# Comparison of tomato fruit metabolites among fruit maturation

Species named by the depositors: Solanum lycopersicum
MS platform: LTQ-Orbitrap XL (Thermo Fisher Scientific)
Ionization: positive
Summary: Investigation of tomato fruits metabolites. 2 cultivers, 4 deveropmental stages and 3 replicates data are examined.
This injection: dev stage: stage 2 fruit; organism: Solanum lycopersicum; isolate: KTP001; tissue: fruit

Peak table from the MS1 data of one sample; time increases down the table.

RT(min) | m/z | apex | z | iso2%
1.75 | 284.134 | 3.5e4 | - | -
1.77 | 327.122 | 7.9e4 | - | -
1.77 | 578.171 | 3.5e4 | - | -
1.77 | 137.046 | 3.2e4 | - | -
1.79 | 199.315 | 7.2e4 | - | -
1.79 | 578.125 | 5.4e4 | - | -
1.79 | 567.191 | 4.6e4 | - | -
1.79 | 578.249 | 4.2e4 | - | -
1.79 | 383.145 | 3.2e4 | - | -
1.82 | 322.055 | 8.7e4 | - | -
1.82 | 251.034 | 6.8e4 | - | -
1.82 | 512.197 | 5.1e4 | - | -
1.82 | 179.070 | 4.0e4 | - | -
1.82 | 577.957 | 4.0e4 | - | -
1.82 | 285.096 | 3.9e4 | - | -
1.84 | 104.107 | 1.4e5 | - | -
1.84 | 280.995 | 6.1e4 | - | -
1.84 | 179.107 | 4.5e4 | - | -
1.84 | 153.091 | 4.4e4 | - | -
1.84 | 110.060 | 3.9e4 | - | -
1.84 | 252.109 | 3.2e4 | - | -
1.87 | 277.092 | 2.1e5 | 1 | -
1.87 | 115.039 | 2.0e5 | - | -
1.87 | 343.123 | 3.7e4 | - | -
1.89 | 327.111 | 5.8e4 | - | -
1.89 | 315.048 | 5.4e4 | - | -
1.89 | 284.018 | 4.1e4 | - | -
1.89 | 240.134 | 3.6e4 | - | -
1.89 | 578.155 | 3.5e4 | - | -
1.89 | 116.071 | 3.3e4 | - | -
1.89 | 151.061 | 3.2e4 | - | -
1.91 | 473.106 | 6.2e4 | - | -
1.91 | 181.086 | 5.1e4 | - | -
1.91 | 578.324 | 4.5e4 | - | -
1.91 | 578.205 | 3.4e4 | - | -
1.91 | 119.070 | 3.3e4 | - | -
1.94 | 199.097 | 1.3e5 | 1 | -
1.94 | 298.150 | 9.8e4 | 1 | -
1.94 | 614.229 | 8.3e4 | - | -
1.94 | 149.023 | 4.5e4 | - | -
1.94 | 163.075 | 4.4e4 | - | -
1.94 | 327.099 | 3.8e4 | - | -
1.94 | 151.039 | 3.2e4 | - | -
1.97 | 217.107 | 1.2e5 | - | -
1.97 | 348.129 | 4.1e4 | - | -
1.99 | 297.118 | 7.3e4 | - | -
1.99 | 174.076 | 5.5e4 | - | -
1.99 | 115.075 | 5.5e4 | - | -
1.99 | 385.092 | 4.7e4 | - | -
1.99 | 201.112 | 3.4e4 | - | -
2.01 | 578.296 | 3.6e4 | - | -
2.01 | 197.081 | 3.3e4 | - | -
2.01 | 229.143 | 3.2e4 | - | -
2.04 | 184.060 | 1.7e5 | 1 | -
2.04 | 314.145 | 1.3e5 | 1 | -
2.04 | 135.065 | 4.5e4 | - | -
2.04 | 302.069 | 4.5e4 | - | -
2.04 | 415.181 | 4.0e4 | - | -
2.04 | 282.021 | 3.5e4 | - | -
2.04 | 166.050 | 3.5e4 | - | -
2.04 | 237.087 | 3.3e4 | - | -
2.06 | 189.039 | 1.7e5 | - | -
2.06 | 130.526 | 9.3e4 | - | -
2.06 | 113.060 | 4.4e4 | - | -
2.06 | 436.342 | 3.6e4 | - | -
2.09 | 212.092 | 9.9e4 | - | -
2.09 | 129.055 | 4.5e4 | - | -
2.09 | 107.070 | 3.3e4 | - | -
2.11 | 245.006 | 1.1e5 | - | -
2.11 | 327.135 | 5.9e4 | - | -
2.11 | 245.138 | 3.6e4 | - | -
2.14 | 161.044 | 1.4e5 | - | -
2.14 | 151.075 | 5.2e4 | - | -
2.14 | 235.185 | 4.7e4 | - | -
2.14 | 178.036 | 3.7e4 | - | -
2.16 | 327.124 | 7.1e4 | - | -
2.16 | 211.133 | 4.8e4 | - | -
2.16 | 139.531 | 4.4e4 | - | -
2.16 | 185.117 | 3.8e4 | - | -
2.16 | 229.032 | 3.6e4 | - | -
2.16 | 235.175 | 3.4e4 | - | -
2.16 | 139.112 | 3.2e4 | - | -
2.16 | 113.964 | 3.2e4 | - | -
2.18 | 181.122 | 4.5e4 | - | -
2.18 | 213.149 | 4.1e4 | - | -
2.18 | 578.090 | 4.0e4 | - | -
2.18 | 215.128 | 4.0e4 | - | -
2.18 | 232.154 | 3.6e4 | - | -
2.18 | 306.191 | 3.4e4 | - | -
2.18 | 290.196 | 3.4e4 | - | -
2.18 | 119.107 | 3.3e4 | - | -
2.21 | 113.133 | 1.1e5 | - | -
2.23 | 143.034 | 1.6e5 | - | -
2.23 | 538.127 | 1.3e5 | 1 | -
2.23 | 171.102 | 9.3e4 | - | -
2.23 | 199.315 | 6.5e4 | - | -
2.23 | 371.316 | 5.1e4 | - | -
2.23 | 190.107 | 4.7e4 | - | -
2.23 | 160.072 | 3.7e4 | - | -
2.23 | 247.129 | 3.5e4 | - | -
2.23 | 146.053 | 3.5e4 | - | -
2.23 | 246.170 | 3.2e4 | - | -
2.25 | 128.071 | 1.1e5 | - | -
2.25 | 810.415 | 6.5e4 | 1 | -
2.25 | 265.023 | 6.2e4 | - | -
2.25 | 383.145 | 4.6e4 | - | -
2.25 | 204.123 | 4.0e4 | - | -
2.27 | 235.176 | 3.2e4 | - | -
2.30 | 199.312 | 7.4e4 | - | -
2.30 | 540.143 | 5.0e4 | - | -
2.30 | 422.165 | 4.6e4 | - | -
2.32 | 182.985 | 5.8e4 | - | -
2.34 | 286.092 | 6.7e4 | - | -
2.36 | 149.060 | 2.4e5 | - | -
2.36 | 161.073 | 3.3e4 | - | -
2.38 | 103.054 | 1.9e5 | - | -
2.38 | 607.265 | 3.9e4 | - | -
2.38 | 578.336 | 3.4e4 | - | -
2.40 | 578.200 | 9.3e4 | - | -
2.40 | 578.254 | 7.3e4 | - | -
2.40 | 190.107 | 7.0e4 | - | -
2.40 | 185.165 | 5.1e4 | - | -
2.40 | 166.334 | 4.6e4 | - | -
2.40 | 578.274 | 4.4e4 | - | -
2.40 | 578.311 | 3.5e4 | - | -
2.42 | 578.163 | 5.2e4 | - | -
2.42 | 578.218 | 4.7e4 | - | -
2.42 | 578.233 | 3.4e4 | - | -
2.44 | 121.078 | 1.4e5 | - | -
2.44 | 250.039 | 7.7e4 | - | -
2.44 | 165.837 | 6.4e4 | - | -
2.44 | 190.096 | 4.7e4 | - | -
2.44 | 198.508 | 4.6e4 | - | -
2.44 | 166.303 | 4.1e4 | - | -
2.46 | 166.067 | 2.5e5 | - | -
2.46 | 166.104 | 2.2e5 | - | -
2.46 | 327.113 | 1.8e5 | - | -
2.46 | 166.111 | 1.5e5 | - | -
2.46 | 166.061 | 1.4e5 | - | -
2.46 | 166.108 | 1.3e5 | - | -
2.46 | 166.065 | 1.2e5 | - | -
2.46 | 166.110 | 1.2e5 | - | -
2.46 | 166.052 | 1.1e5 | - | -
2.46 | 332.169 | 1.1e5 | - | -
2.46 | 166.107 | 1.1e5 | - | -
2.46 | 166.112 | 1.1e5 | - | -
2.46 | 166.335 | 9.6e4 | - | -
2.46 | 166.143 | 8.8e4 | - | -
2.46 | 577.964 | 8.7e4 | - | -
2.46 | 685.282 | 8.4e4 | - | -
2.46 | 166.048 | 7.5e4 | - | -
2.46 | 166.019 | 7.2e4 | - | -
2.46 | 578.057 | 7.1e4 | - | -
2.46 | 578.118 | 7.0e4 | - | -
2.46 | 166.153 | 7.0e4 | - | -
2.46 | 166.028 | 6.9e4 | - | -
2.46 | 346.150 | 6.8e4 | - | -
2.46 | 166.026 | 6.4e4 | - | -
2.46 | 385.085 | 6.3e4 | - | -
2.46 | 578.141 | 5.9e4 | - | -
2.46 | 166.584 | 5.8e4 | - | -
2.46 | 282.055 | 5.3e4 | - | -
2.46 | 165.590 | 5.2e4 | - | -
2.46 | 658.154 | 4.8e4 | - | -
2.46 | 199.229 | 4.2e4 | - | -
2.46 | 166.327 | 3.7e4 | - | -
2.46 | 190.013 | 3.2e4 | - | -
2.48 | 167.093 | 1.6e5 | - | -
2.48 | 166.118 | 1.4e5 | - | -
2.48 | 166.058 | 1.4e5 | - | -
2.48 | 166.054 | 1.3e5 | - | -
2.48 | 166.120 | 1.3e5 | - | -
2.48 | 166.114 | 1.2e5 | - | -
2.48 | 577.836 | 1.2e5 | 3 | -
2.48 | 190.049 | 9.1e4 | - | -
2.48 | 166.043 | 9.0e4 | - | -
2.48 | 190.080 | 8.3e4 | - | -
2.48 | 132.053 | 8.2e4 | - | -
2.48 | 508.203 | 8.0e4 | - | -
2.48 | 166.130 | 7.4e4 | - | -
2.48 | 190.033 | 7.2e4 | - | -
2.48 | 577.994 | 7.0e4 | - | -
2.48 | 166.139 | 6.9e4 | - | -
2.48 | 577.825 | 6.0e4 | - | -
2.48 | 190.092 | 5.6e4 | - | -
2.48 | 190.025 | 5.6e4 | - | -
2.48 | 680.034 | 5.5e4 | - | -
2.48 | 199.230 | 4.5e4 | - | -
2.48 | 794.048 | 4.3e4 | - | -
2.48 | 556.364 | 4.2e4 | - | -
2.48 | 190.017 | 3.9e4 | - | -
2.48 | 454.244 | 3.6e4 | - | -
2.48 | 166.299 | 3.5e4 | - | -
2.48 | 190.099 | 3.4e4 | - | -
2.50 | 327.130 | 1.4e5 | - | -
2.50 | 166.068 | 1.3e5 | - | -
2.50 | 166.105 | 1.2e5 | - | -
2.50 | 190.057 | 1.0e5 | - | -
2.50 | 190.053 | 1.0e5 | - | -
2.50 | 190.069 | 9.7e4 | - | -
